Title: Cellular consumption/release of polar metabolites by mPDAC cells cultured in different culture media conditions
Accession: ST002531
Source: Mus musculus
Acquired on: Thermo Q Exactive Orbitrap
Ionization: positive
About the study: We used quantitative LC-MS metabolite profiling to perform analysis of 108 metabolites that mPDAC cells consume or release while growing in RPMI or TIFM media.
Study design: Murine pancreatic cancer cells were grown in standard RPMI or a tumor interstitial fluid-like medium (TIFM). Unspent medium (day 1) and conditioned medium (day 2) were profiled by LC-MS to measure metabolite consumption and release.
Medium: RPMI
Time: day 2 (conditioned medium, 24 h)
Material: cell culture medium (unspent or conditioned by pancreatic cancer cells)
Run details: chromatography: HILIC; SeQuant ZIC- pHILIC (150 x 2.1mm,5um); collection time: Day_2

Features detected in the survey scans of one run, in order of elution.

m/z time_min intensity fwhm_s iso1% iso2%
245.195 6.64 1.4e5 12 - -
168.069 6.64 1.4e5 35 - -
411.561 6.64 1.4e5 18 - -
469.806 6.64 1.3e5 15 - -
106.000 6.64 1.2e5 17 - -
237.908 6.64 1.2e5 29 - -
437.023 6.64 1.2e5 11 - -
96.145 6.64 1.0e5 25 - -
78.099 6.64 9.9e4 13 - -
74.233 6.64 8.4e4 17 - -
84.881 6.64 7.7e4 19 - -
182.061 6.66 2.4e5 17 - -
132.128 6.66 2.2e5 6 - -
424.000 6.66 1.8e5 11 - -
128.710 6.66 1.8e5 15 - -
159.477 6.66 1.7e5 14 - -
303.229 6.66 1.5e5 20 - -
341.047 6.66 1.4e5 20 - -
216.328 6.66 1.4e5 29 - -
125.920 6.66 1.3e5 17 - -
212.150 6.66 1.1e5 25 - -
71.804 6.66 1.1e5 18 - -
85.261 6.66 8.6e4 29 - -
94.785 6.66 8.3e4 36 - -
78.775 6.66 8.2e4 14 - -
337.089 6.68 1.9e5 14 - -
440.386 6.68 1.9e5 47 - -
221.040 6.68 1.3e5 23 - -
109.254 6.68 1.1e5 13 - -
81.562 6.68 9.3e4 17 - -
506.442 6.68 8.5e4 18 - -
377.051 6.70 1.8e5 14 - -
376.140 6.72 5.1e5 13 - -
260.163 6.72 4.3e5 23 - -
276.091 6.72 2.9e5 18 - -
132.062 6.72 1.9e5 6 - -
137.046 6.72 1.7e5 7 - -
294.062 6.72 1.6e5 14 - -
132.135 6.72 1.5e5 6 - -
177.070 6.72 1.5e5 14 - -
201.160 6.72 1.4e5 23 - -
163.016 6.72 1.3e5 14 - -
311.033 6.74 5.7e5 17 - -
272.080 6.74 5.0e5 15 - -
159.090 6.74 3.7e5 14 - -
132.121 6.74 2.5e5 6 - -
257.170 6.74 1.8e5 21 - -
206.250 6.74 1.0e5 8 - -
212.128 6.74 9.5e4 50 - -
158.082 6.76 1.0e5 53 - -
482.406 6.76 1.0e5 44 - -
463.668 6.76 8.5e4 7 - -
217.119 6.76 8.3e4 7 - -
138.038 6.76 7.4e4 13 - -
340.839 6.76 6.2e4 7 - -
422.128 6.78 3.7e5 13 - -
274.275 6.78 2.5e5 265 - -
424.054 6.78 2.0e5 10 - -
638.134 6.78 2.0e5 15 - -
261.145 6.78 1.7e5 32 - -
74.228 6.78 7.7e4 12 - -
85.213 6.78 6.0e4 8 - -
477.167 6.80 2.2e5 14 - -
117.186 6.80 1.5e5 5 - -
394.353 6.80 1.2e5 17 - -
190.050 6.80 1.2e5 7 - -
350.327 6.80 1.0e5 23 - -
245.150 6.80 7.8e4 7 - -
150.042 6.82 3.7e5 17 - -
138.049 6.82 1.9e5 12 - -
150.073 6.82 1.9e5 13 - -
150.070 6.82 1.7e5 20 - -
438.380 6.82 1.4e5 15 - -
171.942 6.82 1.3e5 6 - -
159.593 6.82 1.2e5 10 - -
416.216 6.82 1.1e5 24 - -
523.455 6.82 9.3e4 14 - -
424.000 6.82 9.2e4 12 - -
184.109 6.82 8.9e4 18 - -
383.219 6.82 8.2e4 36 - -
158.611 6.82 6.0e4 12 - -
133.073 6.84 2.4e5 27 - -
150.047 6.84 1.8e5 14 - -
155.055 6.84 1.4e5 10 - -
553.856 6.84 1.2e5 6 - -
224.290 6.84 9.3e4 8 - -
84.064 6.84 9.2e4 32 - -
150.076 6.86 4.6e5 6 - -
150.044 6.86 3.9e5 8 - -
150.069 6.86 2.3e5 17 - -
335.049 6.86 1.4e5 6 - -
130.066 6.86 1.2e5 24 - -
478.171 6.86 1.2e5 8 - -
206.095 6.86 1.0e5 20 - -
97.533 6.86 8.0e4 14 - -
154.072 6.86 7.4e4 13 - -
437.022 6.86 7.3e4 6 - -
87.027 6.86 6.0e4 6 - -
78.775 6.86 5.6e4 8 - -
191.085 6.88 4.5e5 18 - -
361.147 6.88 2.8e5 15 - -
194.023 6.88 2.1e5 13 - -
102.055 6.88 1.6e5 14 - -
228.036 6.88 1.4e5 18 - -
662.515 6.88 1.1e5 12 - -
220.134 6.88 1.1e5 25 - -
210.113 6.88 9.5e4 13 - -
149.024 6.88 9.4e4 20 - -
411.562 6.88 9.1e4 15 - -
753.793 6.88 8.9e4 18 - -
523.472 6.88 8.4e4 14 - -
74.852 6.88 6.5e4 11 - -
81.562 6.88 5.2e4 15 - -
151.056 6.90 3.9e5 17 - -
170.061 6.90 1.7e5 21 - -
210.088 6.90 9.9e4 45 - -
367.237 6.90 9.4e4 10 - -
798.690 6.90 7.9e4 15 - -
216.135 6.92 2.8e5 20 - -
388.191 6.92 2.8e5 18 - -
199.108 6.92 2.3e5 23 - -
198.088 6.92 2.0e5 19 - -
354.337 6.92 1.5e5 19 - -
246.124 6.92 1.4e5 18 - -
74.024 6.92 1.4e5 19 - -
134.032 6.92 1.3e5 15 - -
157.072 6.92 1.2e5 17 - -
316.191 6.92 9.6e4 14 - -
586.865 6.92 8.8e4 12 - -
264.160 6.92 8.2e4 18 - -
152.945 6.92 7.4e4 30 - -
227.562 6.92 7.4e4 19 - -
88.810 6.92 7.0e4 15 - -
155.739 6.92 6.9e4 13 - -
170.082 6.92 6.2e4 23 - -
541.362 6.92 5.4e4 11 - -
85.200 6.92 5.2e4 11 - -
113.241 6.92 5.1e4 14 - -
146.060 6.94 5.8e5 19 9 -
282.120 6.94 3.9e5 17 29 -
150.045 6.94 1.7e5 13 - -
487.394 6.94 1.2e5 12 - -
227.080 6.94 1.2e5 11 - -
118.065 6.94 1.1e5 13 - -
213.160 6.94 8.7e4 41 - -
250.891 6.94 8.0e4 18 - -
409.187 6.94 7.9e4 10 - -
283.166 6.94 7.6e4 25 - -
344.228 6.94 7.3e4 17 - -
172.153 6.94 7.1e4 41 - -
159.092 6.96 4.6e5 19 13 -
150.067 6.96 4.5e5 15 - -
150.078 6.96 2.4e5 12 - -
249.062 6.96 1.6e5 13 - -
279.102 6.96 1.6e5 19 - -
356.372 6.96 1.2e5 15 - -
468.390 6.96 7.8e4 14 - -
335.074 6.96 7.8e4 6 - -
361.214 6.96 7.3e4 14 - -
159.593 6.96 6.9e4 17 - -
90.037 6.96 6.5e4 11 - -
443.230 6.96 6.2e4 13 - -
424.364 6.96 5.9e4 25 - -
206.115 6.98 2.2e5 23 - -
159.536 6.98 1.8e5 18 - -
150.081 6.98 1.6e5 12 - -
150.034 6.98 1.4e5 12 - -
638.161 6.98 1.3e5 24 - -
143.074 6.98 9.7e4 18 - -
147.081 6.98 6.7e4 17 - -
280.178 6.98 6.7e4 10 - -
149.337 6.98 6.4e4 10 - -
341.047 7.00 1.1e5 10 - -
242.159 7.00 7.9e4 35 - -
228.233 7.00 6.4e4 45 - -
155.082 7.00 6.0e4 13 - -
174.113 7.00 5.4e4 42 - -
238.156 7.00 5.2e4 25 - -
259.191 7.01 9.6e4 29 - -
91.113 7.01 9.6e4 15 - -
240.171 7.01 7.9e4 47 - -
126.067 7.01 7.5e4 15 - -
192.139 7.01 6.1e4 21 - -
190.078 7.01 5.9e4 14 - -
264.961 7.01 5.3e4 10 - -
301.953 7.01 5.2e4 17 - -
184.731 7.01 4.8e4 21 - -
144.081 7.03 3.2e5 20 - -
239.107 7.03 2.0e5 29 - -
138.055 7.03 1.0e5 11 - -
207.104 7.03 1.0e5 23 - -
115.980 7.03 6.0e4 12 - -
452.395 7.03 5.3e4 10 - -
155.155 7.05 2.2e5 15 - -
159.533 7.05 9.0e4 11 - -
151.097 7.05 7.5e4 23 - -
256.175 7.05 5.2e4 19 - -
118.123 7.07 2.2e5 14 - -
113.108 7.07 1.0e5 19 - -
225.124 7.07 8.5e4 24 - -
212.170 7.07 7.9e4 14 - -
137.083 7.07 7.5e4 8 - -
247.167 7.07 5.2e4 13 - -
171.942 7.07 5.1e4 7 - -
111.737 7.07 5.0e4 11 - -
212.085 7.09 1.4e5 36 - -
326.197 7.09 6.9e4 44 - -
232.191 7.09 6.0e4 17 - -
130.045 7.09 6.0e4 15 - -
195.996 7.11 9.6e4 27 - -
147.077 7.13 3.1e5 23 - -
104.074 7.13 1.2e5 30 - -
138.049 7.13 9.0e4 5 - -
142.087 7.13 7.0e4 51 - -
133.063 7.13 5.2e4 38 - -
145.098 7.15 1.8e5 78 - -
303.057 7.15 1.4e5 14 - -
172.080 7.15 1.4e5 24 - -
212.087 7.15 1.1e5 11 - -
190.083 7.15 8.8e4 33 - -
141.066 7.15 8.2e4 26 - -
223.665 7.15 7.2e4 13 - -
308.074 7.15 6.6e4 9 - -
373.976 7.15 6.2e4 11 - -
209.154 7.15 4.8e4 7 - -
191.165 7.15 4.4e4 5 - -
156.102 7.15 4.4e4 12 - -
638.145 7.17 1.0e5 15 - -
152.094 7.17 8.1e4 24 - -
212.082 7.17 7.0e4 16 - -
865.321 7.17 6.9e4 12 - -
335.058 7.17 6.5e4 5 - -
294.207 7.17 4.9e4 19 - -
261.122 7.19 4.6e5 39 - -
176.094 7.19 4.1e5 24 - -
205.084 7.19 3.9e5 15 - -
193.119 7.19 2.2e5 15 - -
166.054 7.19 2.2e5 23 - -
262.144 7.19 1.1e5 31 - -
745.220 7.19 6.9e4 17 - -
253.124 7.19 6.8e4 8 - -
467.385 7.19 6.0e4 11 - -
219.077 7.19 5.6e4 10 - -
278.212 7.19 4.6e4 15 - -
259.093 7.21 5.5e5 13 14 -
244.094 7.21 5.1e5 14 14 -
302.122 7.21 2.9e5 13 - -
136.043 7.21 2.4e5 41 - -
264.110 7.21 2.3e5 14 - -
152.032 7.21 2.2e5 19 - -
174.014 7.21 1.9e5 23 - -
102.128 7.21 1.5e5 19 - -
84.045 7.21 1.2e5 18 - -
215.041 7.21 1.2e5 21 - -
342.203 7.21 1.1e5 39 - -
267.110 7.21 1.1e5 11 - -
120.066 7.21 9.0e4 15 - -
189.124 7.21 8.9e4 33 - -
70.034 7.21 8.6e4 14 - -
112.051 7.21 8.5e4 14 - -
216.067 7.21 7.7e4 12 - -
392.288 7.21 7.5e4 38 - -
230.125 7.21 7.3e4 17 - -
275.105 7.21 7.3e4 19 - -
468.390 7.21 6.7e4 10 - -
616.177 7.21 6.5e4 27 - -
180.102 7.21 6.4e4 36 - -
233.114 7.21 6.4e4 13 - -
330.056 7.21 6.3e4 17 - -
323.161 7.21 6.3e4 31 - -
214.007 7.21 6.0e4 23 - -
244.119 7.23 4.5e5 14 13 -
216.124 7.23 4.3e5 14 10 -
86.060 7.23 2.9e5 87 - -
234.134 7.23 1.8e5 15 - -
451.954 7.23 1.3e5 27 - -
222.113 7.23 1.2e5 18 - -
194.103 7.23 1.1e5 12 - -
174.097 7.23 9.9e4 51 - -
281.075 7.23 7.6e4 9 - -
183.113 7.23 6.4e4 30 - -
212.113 7.23 5.9e4 11 - -
128.082 7.23 5.7e4 11 - -
212.150 7.23 5.6e4 43 - -
106.075 7.23 5.5e4 30 - -
387.070 7.23 4.5e4 5 - -
193.059 7.25 2.2e5 18 - -
325.039 7.25 1.7e5 19 - -
349.140 7.25 1.5e5 16 - -
130.061 7.25 9.2e4 20 - -
189.149 7.25 7.7e4 29 - -
130.045 7.25 7.6e4 14 - -
500.891 7.25 5.9e4 7 - -
350.417 7.25 5.3e4 22 - -
151.087 7.25 4.5e4 8 - -
168.077 7.27 3.0e5 47 - -
166.108 7.27 2.8e5 144 - -
229.123 7.27 2.8e5 12 - -
302.148 7.27 1.1e5 35 - -
753.783 7.27 4.9e4 13 - -
264.167 7.29 1.8e5 14 - -
317.208 7.29 7.4e4 7 - -
229.155 7.29 6.5e4 12 - -
668.163 7.29 5.8e4 16 - -
161.066 7.31 1.1e5 36 - -
166.094 7.31 9.6e4 11 - -
104.067 7.31 9.6e4 30 - -
164.094 7.33 4.5e5 12 - -
296.157 7.33 4.4e5 10 - -
116.072 7.33 1.9e5 12 - -
146.083 7.33 1.4e5 11 - -
269.071 7.33 1.3e5 16 - -
242.114 7.33 1.2e5 11 - -
200.103 7.33 7.6e4 33 - -
289.161 7.33 6.6e4 10 - -
154.087 7.33 6.3e4 30 - -
334.191 7.33 5.3e4 19 - -
662.503 7.33 5.0e4 5 - -
179.126 7.33 4.9e4 12 - -
236.150 7.33 4.5e4 13 - -
129.076 7.35 3.6e5 17 - -
191.094 7.35 1.0e5 17 - -
167.113 7.35 9.7e4 12 - -
267.167 7.35 9.4e4 12 - -
161.093 7.35 6.6e4 13 - -
243.075 7.35 5.2e4 7 - -
184.145 7.35 4.9e4 22 - -
218.093 7.37 3.6e5 8 - -
167.101 7.37 1.1e5 18 - -
405.201 7.37 6.3e4 35 - -
125.091 7.37 5.5e4 26 - -
246.171 7.37 5.5e4 21 - -
151.036 7.37 5.2e4 11 - -
219.077 7.37 5.2e4 12 - -
186.149 7.37 4.4e4 20 - -
189.088 7.39 5.9e5 10 - -
211.069 7.39 3.0e5 10 - -
138.095 7.39 1.8e5 13 - -
226.083 7.39 9.0e4 16 - -
268.151 7.39 9.0e4 12 - -
212.087 7.39 8.4e4 7 - -
172.061 7.39 4.8e4 10 - -
388.343 7.39 4.7e4 26 - -
276.158 7.39 4.5e4 6 - -
209.114 7.41 1.4e5 8 - -
522.873 7.41 6.7e4 43 - -
167.013 7.41 5.7e4 17 - -
250.179 7.41 4.5e4 24 - -
258.109 7.43 6.8e4 10 - -
298.177 7.43 5.3e4 18 - -
237.088 7.43 5.2e4 20 - -
152.102 7.45 2.4e5 10 - -
161.074 7.45 2.4e5 7 - -
179.056 7.45 1.5e5 13 - -
205.119 7.45 1.1e5 17 - -
326.124 7.45 9.2e4 12 - -
175.108 7.45 7.5e4 39 - -
227.064 7.45 6.7e4 10 - -
134.091 7.45 6.7e4 10 - -
424.059 7.45 5.8e4 5 - -
234.186 7.45 4.7e4 31 - -
140.048 7.47 1.2e5 7 - -
180.077 7.47 1.0e5 8 - -
301.172 7.47 8.6e4 17 - -
223.150 7.47 8.5e4 20 - -
316.191 7.47 8.3e4 19 - -
121.040 7.47 6.2e4 8 - -
128.082 7.47 5.2e4 20 - -
179.049 7.47 4.9e4 6 - -
74.060 7.47 4.7e4 18 - -
236.129 7.47 4.4e4 7 - -
184.072 7.49 5.1e5 11 - -
162.097 7.49 9.4e4 37 - -
302.276 7.49 9.2e4 19 - -
228.098 7.49 8.9e4 13 - -
260.137 7.49 4.9e4 7 - -
159.542 7.51 4.7e4 16 - -
157.061 7.51 4.5e4 10 - -
401.888 7.51 4.5e4 13 - -
137.083 7.53 1.5e5 14 - -
171.121 7.53 5.6e4 7 - -
181.100 7.53 5.5e4 12 - -
193.095 7.53 4.4e4 26 - -
283.073 7.55 2.3e5 11 - -
638.165 7.55 5.6e4 11 - -
144.928 7.55 5.3e4 16 - -
134.082 7.57 1.3e5 54 - -
104.075 7.57 1.1e5 22 - -
243.080 7.59 2.5e5 12 - -
242.125 7.59 4.9e4 6 - -
350.327 7.59 4.6e4 22 - -
104.081 7.59 4.6e4 10 - -
264.156 7.61 4.7e5 12 - -
227.115 7.61 1.7e5 17 - -
130.087 7.61 1.7e5 17 - -
129.103 7.61 1.6e5 25 - -
230.114 7.61 1.5e5 20 - -
247.149 7.61 1.3e5 13 - -
378.170 7.61 1.2e5 8 - -
262.149 7.61 7.8e4 7 - -
